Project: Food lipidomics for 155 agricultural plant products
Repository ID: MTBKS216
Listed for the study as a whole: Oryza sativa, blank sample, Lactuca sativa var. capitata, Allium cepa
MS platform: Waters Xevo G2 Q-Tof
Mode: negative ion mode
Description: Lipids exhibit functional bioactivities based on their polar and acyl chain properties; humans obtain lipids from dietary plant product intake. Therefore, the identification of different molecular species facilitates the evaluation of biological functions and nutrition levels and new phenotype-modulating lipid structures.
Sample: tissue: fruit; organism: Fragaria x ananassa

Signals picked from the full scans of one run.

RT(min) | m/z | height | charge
13.79 | 107.026 | 2.9e2 | -
13.80 | 136.050 | 4.1e2 | -
13.80 | 143.868 | 2.7e2 | -
13.80 | 144.885 | 2.2e2 | -
13.80 | 278.737 | 1.5e2 | -
13.80 | 276.747 | 1.7e2 | -
13.81 | 210.949 | 4.2e2 | -
13.81 | 142.883 | 3.6e2 | -
13.81 | 160.839 | 1.9e2 | -
13.82 | 134.865 | 4.1e2 | -
13.82 | 123.057 | 1.4e2 | -
13.82 | 141.865 | 1.3e2 | -
13.83 | 322.714 | 3.3e2 | -
13.83 | 144.882 | 2.6e2 | -
13.83 | 178.981 | 2.4e2 | -
13.83 | 119.024 | 2.2e2 | -
13.84 | 276.737 | 2.6e2 | -
13.84 | 133.017 | 2.1e2 | -
13.84 | 160.843 | 1.5e2 | -
13.84 | 221.841 | 3.8e2 | -
13.84 | 341.047 | 2.0e2 | -
13.84 | 261.896 | 1.6e2 | -
13.85 | 223.800 | 2.4e2 | -
13.86 | 141.869 | 1.8e2 | -
13.86 | 276.741 | 1.3e2 | -
13.86 | 187.865 | 2.3e2 | -
13.86 | 199.806 | 2.1e2 | -
13.86 | 178.971 | 1.3e2 | -
13.86 | 197.806 | 3.4e2 | -
13.86 | 136.859 | 1.6e2 | -
13.88 | 169.883 | 2.0e2 | -
13.88 | 144.885 | 1.8e2 | -
13.88 | 133.017 | 2.9e2 | -
13.88 | 278.740 | 1.1e2 | -
13.89 | 115.006 | 2.6e2 | -
13.90 | 322.715 | 4.1e2 | -
13.90 | 136.864 | 2.1e2 | -
13.90 | 199.803 | 1.7e2 | -
13.90 | 136.051 | 1.4e2 | -
13.91 | 261.896 | 2.1e2 | -
